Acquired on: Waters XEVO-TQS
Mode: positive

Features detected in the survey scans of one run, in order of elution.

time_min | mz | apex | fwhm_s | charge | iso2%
2.02 | 138.997 | 3.3e6 | 20 | - | -
2.02 | 234.090 | 3.2e6 | 39 | - | -
2.02 | 124.139 | 3.0e6 | 29 | - | -
2.02 | 155.070 | 2.9e6 | 20 | - | -
2.02 | 179.276 | 2.4e6 | 10 | - | -
2.02 | 140.149 | 2.3e6 | 12 | - | -
2.06 | 125.740 | 7.7e6 | 49 | - | -
2.06 | 125.805 | 7.5e6 | 55 | - | -
2.06 | 125.869 | 6.5e6 | 45 | - | -
2.06 | 125.676 | 5.8e6 | 20 | - | -
2.06 | 85.267 | 5.1e6 | 69 | - | -
2.06 | 113.125 | 4.9e6 | 61 | - | -
2.06 | 84.562 | 4.7e6 | 18 | - | -
2.06 | 112.804 | 4.4e6 | 82 | - | -
2.06 | 129.903 | 3.0e6 | 14 | - | -
2.06 | 82.833 | 3.0e6 | 12 | - | -
2.06 | 174.153 | 2.9e6 | 16 | - | -
2.06 | 117.671 | 2.2e6 | 22 | - | -
2.09 | 147.770 | 3.7e6 | 22 | - | -
2.09 | 235.627 | 3.2e6 | 147 | - | -
2.09 | 222.820 | 3.2e6 | 61 | - | -
2.09 | 102.174 | 2.9e6 | 10 | - | -
2.09 | 295.881 | 2.8e6 | 16 | - | -
2.09 | 251.699 | 2.6e6 | 18 | - | -
2.12 | 87.124 | 8.5e6 | 14 | - | -
2.12 | 86.996 | 8.2e6 | 18 | - | -
2.12 | 86.676 | 6.1e6 | 80 | - | -
2.12 | 87.380 | 4.9e6 | 16 | - | -
2.12 | 122.154 | 2.7e6 | 24 | - | -
2.12 | 193.620 | 2.7e6 | 73 | - | -
2.16 | 223.653 | 3.8e6 | 43 | - | -
2.16 | 155.198 | 3.4e6 | 20 | - | -
2.16 | 112.676 | 3.4e6 | 49 | - | -
2.16 | 154.942 | 3.4e6 | 12 | - | -
2.16 | 251.955 | 3.4e6 | 10 | - | -
2.16 | 153.213 | 3.2e6 | 29 | - | -
2.16 | 154.878 | 3.2e6 | 12 | - | -
2.16 | 155.134 | 3.2e6 | 20 | - | -
2.16 | 177.291 | 2.9e6 | 20 | - | -
2.16 | 123.755 | 2.7e6 | 18 | - | -
2.16 | 171.784 | 2.2e6 | 12 | - | -
2.19 | 148.794 | 8.8e6 | 10 | - | -
2.19 | 148.666 | 8.4e6 | 14 | - | -
2.19 | 148.923 | 8.4e6 | 12 | - | -
2.19 | 149.051 | 8.3e6 | 14 | - | -
2.19 | 149.179 | 8.3e6 | 12 | - | -
2.19 | 148.859 | 7.4e6 | 12 | - | -
2.19 | 148.730 | 7.4e6 | 22 | - | -
2.19 | 149.243 | 7.2e6 | 10 | - | -
2.19 | 148.987 | 6.7e6 | 12 | - | -
2.19 | 148.538 | 6.2e6 | 12 | - | -
2.19 | 149.307 | 5.8e6 | 16 | - | -
2.19 | 149.115 | 5.3e6 | 16 | - | -
2.19 | 149.371 | 4.8e6 | 12 | - | -
2.19 | 150.139 | 4.6e6 | 84 | - | -
2.19 | 177.035 | 4.0e6 | 16 | - | -
2.19 | 151.100 | 3.6e6 | 24 | - | -
2.19 | 124.011 | 3.5e6 | 37 | - | -
2.19 | 155.006 | 3.1e6 | 20 | - | -
2.19 | 220.835 | 2.9e6 | 33 | - | -
2.19 | 234.154 | 2.7e6 | 27 | - | -
2.19 | 128.558 | 2.3e6 | 14 | - | -
2.19 | 88.341 | 2.2e6 | 10 | - | -
2.19 | 83.025 | 2.1e6 | 31 | - | -
2.23 | 128.174 | 1.0e7 | 10 | - | -
2.23 | 127.982 | 1.0e7 | 10 | - | -
2.23 | 128.046 | 9.7e6 | 33 | - | -
2.23 | 128.238 | 9.2e6 | 45 | - | -
2.23 | 127.918 | 8.9e6 | 31 | - | -
2.23 | 85.203 | 8.6e6 | 20 | - | -
2.23 | 128.110 | 8.4e6 | 14 | - | -
2.23 | 85.010 | 8.3e6 | 29 | - | -
2.23 | 85.075 | 7.9e6 | 14 | - | -
2.23 | 85.139 | 7.6e6 | 18 | - | -
2.23 | 148.602 | 6.1e6 | 12 | - | -
2.23 | 128.430 | 6.0e6 | 63 | - | -
2.23 | 84.690 | 6.0e6 | 69 | - | -
2.23 | 84.818 | 5.9e6 | 61 | - | -
2.23 | 84.946 | 5.7e6 | 18 | - | -
2.23 | 221.988 | 5.0e6 | 31 | - | -
2.23 | 127.598 | 4.5e6 | 77 | - | -
2.23 | 129.263 | 3.6e6 | 47 | - | -
2.23 | 177.099 | 3.5e6 | 128 | - | -
2.26 | 152.893 | 4.5e6 | 27 | - | -
2.26 | 153.149 | 4.2e6 | 24 | - | -
2.26 | 153.277 | 4.1e6 | 24 | - | -
2.26 | 233.834 | 3.0e6 | 71 | - | -
2.26 | 100.701 | 2.9e6 | 27 | - | -
2.26 | 181.838 | 2.6e6 | 39 | - | -
2.26 | 222.884 | 2.3e6 | 10 | - | -
2.29 | 217.057 | 5.7e6 | 18 | - | -
2.29 | 217.185 | 4.6e6 | 14 | - | -
2.29 | 217.313 | 4.1e6 | 16 | - | -
2.29 | 216.865 | 3.8e6 | 29 | - | -
2.29 | 182.030 | 3.4e6 | 8 | - | -
2.29 | 178.508 | 3.3e6 | 47 | - | -
2.29 | 177.547 | 3.3e6 | 184 | - | -
2.29 | 233.642 | 3.2e6 | 31 | - | -
2.29 | 128.494 | 3.0e6 | 53 | - | -
2.29 | 223.012 | 2.8e6 | 63 | - | -
2.29 | 217.441 | 2.7e6 | 14 | - | -
2.29 | 238.765 | 2.7e6 | 31 | - | -
2.29 | 216.609 | 2.5e6 | 10 | - | -
2.29 | 222.436 | 2.4e6 | 14 | - | -
2.33 | 453.324 | 1.0e8 | 10 | - | -
2.33 | 453.260 | 1.0e8 | 8 | - | -
2.33 | 453.068 | 1.0e8 | 12 | - | -
2.33 | 453.132 | 9.6e7 | 6 | - | -
2.33 | 453.452 | 9.6e7 | 10 | - | -
2.33 | 453.196 | 9.5e7 | 10 | - | -
2.33 | 453.388 | 8.4e7 | 6 | - | -
2.33 | 453.516 | 8.2e7 | 6 | - | -
2.33 | 452.876 | 7.3e7 | 12 | - | -
2.33 | 453.580 | 7.1e7 | 6 | - | -
2.33 | 453.645 | 6.3e7 | 12 | - | -
2.33 | 217.249 | 5.0e6 | 10 | - | -
2.33 | 216.929 | 4.9e6 | 33 | - | -
2.33 | 216.801 | 4.7e6 | 22 | - | -
2.33 | 216.993 | 4.4e6 | 14 | - | -
2.33 | 217.377 | 4.3e6 | 18 | - | -
2.33 | 216.737 | 4.2e6 | 14 | - | -
2.33 | 223.204 | 3.1e6 | 33 | - | -
2.33 | 176.971 | 2.9e6 | 47 | - | -
2.33 | 96.922 | 2.2e6 | 10 | - | -
2.33 | 69.896 | 2.2e6 | 22 | - | -
2.33 | 173.257 | 2.2e6 | 16 | - | -
2.33 | 177.227 | 2.1e6 | 22 | - | -
2.36 | 217.121 | 6.0e6 | 10 | - | -
2.36 | 194.389 | 3.5e6 | 51 | - | -
2.36 | 181.774 | 2.9e6 | 20 | - | -
2.36 | 226.598 | 2.6e6 | 12 | - | -
2.36 | 236.331 | 2.3e6 | 14 | - | -
2.40 | 171.208 | 5.4e6 | 37 | - | -
2.40 | 238.829 | 2.4e6 | 20 | - | -
2.40 | 179.212 | 2.3e6 | 10 | - | -
2.43 | 129.967 | 5.6e6 | 12 | - | -
2.43 | 129.903 | 4.8e6 | 10 | - | -
2.43 | 182.094 | 4.2e6 | 41 | - | -
2.43 | 130.031 | 4.1e6 | 20 | - | -
2.43 | 146.361 | 3.9e6 | 43 | - | -
2.43 | 129.711 | 3.7e6 | 12 | - | -
2.43 | 182.158 | 3.0e6 | 16 | - | -
2.43 | 233.706 | 2.6e6 | 67 | - | -
2.43 | 293.256 | 2.6e6 | 98 | - | -
2.43 | 128.622 | 2.6e6 | 55 | - | -
2.43 | 181.710 | 2.3e6 | 20 | - | -
2.46 | 129.839 | 6.0e6 | 12 | - | -
2.46 | 130.159 | 5.4e6 | 16 | - | -
2.46 | 130.095 | 4.9e6 | 22 | - | -
2.46 | 111.780 | 4.8e6 | 20 | - | -
2.46 | 130.223 | 4.6e6 | 27 | - | -
2.46 | 130.287 | 4.2e6 | 10 | - | -
2.46 | 129.775 | 3.5e6 | 20 | - | -
2.46 | 293.192 | 2.6e6 | 35 | - | -
2.50 | 131.120 | 2.4e7 | 10 | - | -
2.50 | 131.184 | 2.3e7 | 20 | - | -
2.50 | 130.864 | 2.0e7 | 20 | - | -
2.50 | 130.928 | 2.0e7 | 12 | - | -
2.50 | 131.376 | 1.6e7 | 20 | - | -
2.50 | 292.936 | 3.1e6 | 8 | - | -
2.50 | 198.871 | 2.8e6 | 14 | - | -
2.50 | 176.779 | 2.6e6 | 33 | - | -
2.53 | 295.881 | 3.1e6 | 31 | - | -
2.53 | 236.267 | 2.7e6 | 24 | - | -
2.57 | 163.139 | 5.7e6 | 12 | - | -
2.57 | 163.011 | 4.5e6 | 12 | - | -
2.57 | 162.947 | 4.1e6 | 8 | - | -
2.57 | 101.085 | 4.0e6 | 128 | - | -
2.57 | 162.883 | 3.9e6 | 10 | - | -
2.57 | 163.075 | 3.8e6 | 22 | - | -
2.57 | 145.977 | 2.8e6 | 22 | - | -
2.57 | 199.063 | 2.6e6 | 35 | - | -
2.57 | 233.578 | 1.9e6 | 14 | - | -
2.57 | 88.341 | 1.8e6 | 16 | - | -
2.60 | 165.188 | 3.1e6 | 12 | - | -
2.60 | 140.085 | 3.0e6 | 16 | - | -
2.60 | 296.073 | 2.6e6 | 24 | - | -
2.60 | 138.869 | 2.6e6 | 16 | - | -
2.60 | 233.770 | 2.4e6 | 53 | - | -
2.60 | 239.021 | 2.3e6 | 8 | - | -
2.60 | 97.947 | 2.2e6 | 18 | - | -
2.60 | 139.957 | 2.1e6 | 20 | - | -
2.60 | 139.061 | 2.1e6 | 14 | - | -
2.63 | 224.421 | 2.6e6 | 29 | - | -
2.63 | 199.191 | 2.3e6 | 10 | - | -
2.67 | 87.124 | 9.0e6 | 10 | - | -
2.67 | 87.060 | 8.7e6 | 20 | - | -
2.67 | 86.996 | 7.4e6 | 14 | - | -
2.67 | 86.932 | 7.0e6 | 35 | - | -
2.67 | 87.252 | 6.5e6 | 22 | - | -
2.67 | 86.868 | 6.2e6 | 31 | - | -
2.67 | 127.982 | 3.8e6 | 18 | - | -
2.67 | 178.572 | 3.4e6 | 27 | - | -
2.67 | 295.945 | 3.2e6 | 14 | - | -
2.67 | 233.898 | 3.0e6 | 86 | - | -
2.67 | 69.320 | 2.2e6 | 39 | - | -
2.70 | 130.672 | 2.0e7 | 16 | - | -
2.70 | 130.992 | 1.9e7 | 10 | - | -
2.70 | 130.736 | 1.6e7 | 10 | - | -
2.70 | 220.899 | 5.1e6 | 27 | - | -
2.70 | 233.642 | 3.4e6 | 14 | - | -
2.70 | 292.808 | 2.7e6 | 53 | - | -
2.70 | 222.564 | 2.2e6 | 22 | - | -
2.70 | 292.872 | 2.1e6 | 29 | - | -
2.70 | 161.346 | 2.0e6 | 24 | - | -
2.74 | 236.139 | 3.9e6 | 92 | - | -
2.74 | 117.992 | 3.5e6 | 86 | - | -
2.74 | 133.617 | 2.8e6 | 57 | - | -
2.74 | 177.227 | 2.5e6 | 12 | - | -
2.74 | 222.948 | 2.5e6 | 33 | - | -
2.74 | 194.581 | 2.2e6 | 35 | - | -
2.74 | 223.589 | 1.6e6 | 12 | - | -
2.77 | 112.804 | 4.0e6 | 20 | - | -
2.77 | 182.222 | 2.8e6 | 22 | - | -
2.77 | 98.139 | 2.4e6 | 29 | - | -
2.77 | 179.020 | 2.4e6 | 31 | - | -
2.77 | 222.756 | 2.4e6 | 29 | - | -
2.77 | 239.213 | 1.7e6 | 14 | - | -
2.77 | 227.559 | 1.6e6 | 12 | - | -
2.80 | 112.100 | 9.6e6 | 14 | - | -
2.80 | 221.219 | 3.5e6 | 100 | - | -
2.80 | 217.185 | 2.9e6 | 29 | - | -
2.80 | 160.513 | 2.2e6 | 10 | - | -
2.80 | 145.721 | 2.1e6 | 45 | - | -
2.80 | 179.148 | 2.0e6 | 16 | - | -
2.80 | 56.255 | 1.5e6 | 24 | - | -
2.84 | 181.838 | 2.9e6 | 22 | - | -
2.84 | 122.154 | 2.6e6 | 10 | - | -
2.84 | 122.090 | 2.6e6 | 59 | - | -
2.84 | 220.771 | 2.3e6 | 35 | - | -
2.84 | 150.588 | 2.2e6 | 10 | - | -
2.84 | 182.350 | 2.2e6 | 53 | - | -
2.84 | 239.277 | 1.9e6 | 22 | - | -
2.87 | 171.464 | 3.6e6 | 98 | - | -
2.87 | 133.809 | 3.5e6 | 153 | - | -
2.87 | 292.744 | 2.7e6 | 59 | - | -
2.91 | 85.139 | 3.5e6 | 12 | - | -
2.91 | 118.312 | 2.9e6 | 20 | - | -
2.91 | 182.286 | 2.7e6 | 39 | - | -
2.91 | 221.411 | 2.0e6 | 18 | - | -
2.91 | 223.140 | 1.8e6 | 14 | - | -
2.94 | 111.267 | 1.6e7 | 18 | - | -
2.94 | 221.027 | 3.9e6 | 75 | - | -
2.94 | 220.643 | 3.3e6 | 49 | - | -
2.94 | 293.064 | 2.9e6 | 31 | - | -
2.97 | 149.755 | 4.9e6 | 14 | - | -
2.97 | 85.203 | 4.8e6 | 12 | - | -
2.97 | 85.267 | 4.5e6 | 24 | - | -
2.97 | 84.626 | 4.1e6 | 39 | - | -
2.97 | 70.153 | 3.3e6 | 18 | - | -
2.97 | 293.000 | 2.8e6 | 53 | - | -
2.97 | 145.849 | 2.8e6 | 18 | - | -
3.01 | 131.376 | 1.3e7 | 18 | - | -
3.01 | 293.128 | 2.8e6 | 84 | - | -
3.01 | 163.715 | 2.7e6 | 12 | - | -
3.01 | 221.283 | 2.6e6 | 45 | - | -
3.01 | 194.837 | 2.4e6 | 24 | - | -
3.01 | 199.127 | 2.3e6 | 39 | - | -
3.01 | 56.127 | 2.0e6 | 16 | - | -
3.04 | 131.248 | 1.6e7 | 10 | - | -
3.04 | 133.938 | 3.1e6 | 139 | - | -
3.04 | 195.349 | 3.0e6 | 18 | - | -
3.04 | 181.710 | 3.0e6 | 75 | - | -
3.04 | 132.849 | 2.5e6 | 27 | - | -
3.04 | 55.679 | 1.9e6 | 20 | - | -
3.08 | 112.932 | 1.2e7 | 16 | - | -
3.08 | 113.125 | 1.1e7 | 10 | - | -
3.08 | 112.868 | 8.7e6 | 12 | - | -
3.08 | 113.061 | 8.1e6 | 16 | - | -
3.08 | 112.997 | 7.6e6 | 12 | - | -
3.08 | 112.740 | 6.6e6 | 12 | - | -
3.08 | 113.381 | 5.5e6 | 31 | - | -
3.08 | 112.676 | 4.5e6 | 75 | - | -
3.08 | 138.869 | 2.4e6 | 10 | - | -
3.08 | 222.500 | 2.3e6 | 29 | - | -
3.08 | 177.355 | 2.2e6 | 31 | - | -
3.11 | 113.701 | 3.2e6 | 45 | - | -
3.11 | 134.194 | 3.0e6 | 43 | - | -
3.11 | 134.258 | 3.0e6 | 18 | - | -
3.11 | 149.243 | 2.9e6 | 69 | - | -
3.11 | 138.740 | 2.4e6 | 35 | - | -
3.11 | 235.115 | 2.4e6 | 20 | - | -
3.11 | 216.801 | 2.2e6 | 33 | - | -
3.11 | 138.804 | 2.0e6 | 35 | - | -
3.14 | 113.317 | 5.9e6 | 8 | - | -
3.14 | 148.859 | 3.6e6 | 20 | - | -
3.14 | 128.878 | 3.4e6 | 141 | - | -
3.14 | 178.508 | 3.1e6 | 31 | - | -
3.14 | 143.031 | 2.6e6 | 18 | - | -
3.14 | 148.538 | 2.5e6 | 14 | - | -
3.14 | 199.319 | 2.5e6 | 18 | - | -
3.14 | 117.671 | 2.3e6 | 12 | - | -
3.18 | 130.800 | 1.9e7 | 14 | - | -
3.18 | 131.056 | 1.8e7 | 10 | - | -
3.18 | 130.992 | 1.7e7 | 18 | - | -
3.18 | 130.672 | 1.6e7 | 14 | - | -
3.18 | 130.608 | 1.6e7 | 14 | - | -
3.18 | 131.120 | 1.4e7 | 33 | - | -
3.18 | 130.543 | 1.3e7 | 14 | - | -
3.18 | 151.036 | 3.3e6 | 57 | - | -
3.18 | 130.223 | 3.2e6 | 12 | - | -
3.18 | 151.292 | 3.2e6 | 39 | - | -
3.18 | 87.636 | 3.2e6 | 100 | - | -
3.18 | 148.666 | 2.8e6 | 33 | - | -
3.18 | 88.341 | 2.3e6 | 31 | - | -
3.18 | 69.768 | 2.3e6 | 20 | - | -
3.18 | 238.765 | 2.2e6 | 20 | - | -
3.18 | 82.833 | 1.9e6 | 16 | - | -
3.21 | 142.839 | 2.0e6 | 8 | - | -
3.21 | 165.957 | 1.7e6 | 29 | - | -
3.25 | 130.928 | 1.9e7 | 18 | - | -
3.25 | 130.736 | 1.2e7 | 31 | - | -
3.25 | 128.174 | 7.5e6 | 16 | - | -
3.25 | 128.238 | 7.2e6 | 12 | - | -
3.25 | 127.918 | 6.0e6 | 18 | - | -
3.25 | 128.046 | 5.5e6 | 24 | - | -
3.25 | 128.110 | 5.4e6 | 24 | - | -
3.25 | 127.982 | 5.3e6 | 18 | - | -
3.25 | 128.430 | 4.5e6 | 43 | - | -
3.25 | 130.031 | 3.9e6 | 14 | - | -
3.25 | 153.149 | 3.6e6 | 16 | - | -
3.25 | 160.577 | 3.5e6 | 112 | - | -
3.25 | 128.558 | 3.5e6 | 145 | - | -
3.25 | 129.903 | 3.2e6 | 18 | - | -
3.25 | 148.987 | 3.1e6 | 37 | - | -
3.25 | 97.114 | 2.8e6 | 12 | - | -
3.25 | 130.095 | 2.8e6 | 27 | - | -
3.25 | 238.957 | 2.7e6 | 18 | - | -
3.25 | 130.287 | 2.5e6 | 16 | - | -
3.25 | 97.050 | 2.5e6 | 20 | - | -
3.25 | 145.465 | 2.4e6 | 43 | - | -
3.25 | 179.084 | 2.0e6 | 20 | - | -
3.25 | 181.582 | 1.7e6 | 14 | - | -
3.28 | 101.341 | 3.6e6 | 100 | - | -
3.28 | 129.263 | 3.2e6 | 43 | - | -
3.28 | 221.604 | 2.7e6 | 16 | - | -
3.28 | 222.564 | 2.4e6 | 16 | - | -
3.31 | 84.754 | 4.4e6 | 45 | - | -
3.31 | 85.139 | 4.0e6 | 14 | - | -
3.31 | 235.499 | 3.1e6 | 59 | - | -
3.31 | 128.494 | 2.7e6 | 57 | - | -
3.31 | 153.021 | 2.5e6 | 16 | - | -
3.31 | 139.125 | 2.1e6 | 20 | - | -
3.31 | 198.743 | 1.4e6 | 12 | - | -
3.35 | 153.213 | 3.2e6 | 14 | - | -
3.35 | 280.450 | 2.8e6 | 106 | - | -
3.35 | 223.717 | 2.7e6 | 39 | - | -
3.35 | 179.212 | 2.4e6 | 24 | - | -
3.35 | 235.563 | 2.4e6 | 69 | - | -
3.35 | 114.341 | 2.3e6 | 47 | - | -
3.38 | 239.021 | 3.0e6 | 39 | - | -
3.38 | 177.035 | 2.7e6 | 33 | - | -
3.38 | 97.819 | 2.3e6 | 29 | - | -
3.38 | 102.110 | 2.1e6 | 12 | - | -
3.38 | 223.653 | 1.9e6 | 20 | - | -
3.42 | 111.267 | 2.1e7 | 12 | - | -
3.42 | 111.139 | 2.0e7 | 12 | - | -
3.42 | 111.203 | 1.9e7 | 12 | - | -
3.42 | 111.011 | 1.7e7 | 18 | - | -
3.42 | 111.075 | 1.6e7 | 8 | - | -
3.42 | 111.331 | 1.5e7 | 16 | - | -
3.42 | 110.947 | 1.4e7 | 27 | - | -
3.42 | 110.883 | 1.3e7 | 12 | - | -
3.42 | 110.819 | 1.3e7 | 29 | - | -
3.42 | 110.691 | 1.3e7 | 12 | - | -
3.42 | 110.755 | 1.2e7 | 16 | - | -
3.42 | 112.036 | 1.1e7 | 10 | - | -
3.42 | 111.844 | 1.1e7 | 16 | - | -
3.42 | 111.908 | 1.0e7 | 29 | - | -
3.42 | 112.100 | 1.0e7 | 24 | - | -
3.42 | 111.396 | 9.9e6 | 10 | - | -
3.42 | 111.716 | 9.7e6 | 16 | - | -
3.42 | 111.972 | 9.4e6 | 27 | - | -
3.42 | 111.460 | 8.8e6 | 16 | - | -
3.42 | 111.652 | 8.7e6 | 14 | - | -
3.42 | 112.292 | 7.0e6 | 18 | - | -
3.42 | 110.563 | 6.5e6 | 22 | - | -
3.42 | 111.524 | 6.1e6 | 14 | - | -
3.42 | 182.286 | 3.0e6 | 22 | - | -
3.42 | 133.617 | 2.6e6 | 20 | - | -
3.42 | 178.892 | 2.0e6 | 41 | - | -
3.42 | 100.573 | 1.8e6 | 24 | - | -
3.45 | 131.376 | 1.0e7 | 16 | - | -
3.45 | 112.228 | 7.2e6 | 22 | - | -
3.45 | 126.125 | 6.8e6 | 29 | - | -
3.45 | 126.189 | 6.1e6 | 31 | - | -
3.45 | 112.356 | 6.1e6 | 16 | - | -
3.45 | 126.253 | 5.5e6 | 27 | - | -
3.45 | 112.420 | 4.0e6 | 16 | - | -
3.45 | 96.986 | 3.6e6 | 22 | - | -
3.45 | 85.075 | 3.3e6 | 18 | - | -
3.45 | 151.164 | 3.0e6 | 14 | - | -
3.45 | 199.255 | 2.7e6 | 63 | - | -
3.45 | 97.755 | 2.5e6 | 20 | - | -
3.45 | 223.204 | 2.3e6 | 27 | - | -
3.45 | 121.834 | 2.3e6 | 24 | - | -
3.45 | 55.935 | 1.9e6 | 24 | - | -
3.45 | 234.090 | 1.8e6 | 33 | - | -
3.48 | 86.868 | 5.1e6 | 22 | - | -
3.48 | 87.252 | 4.5e6 | 24 | - | -
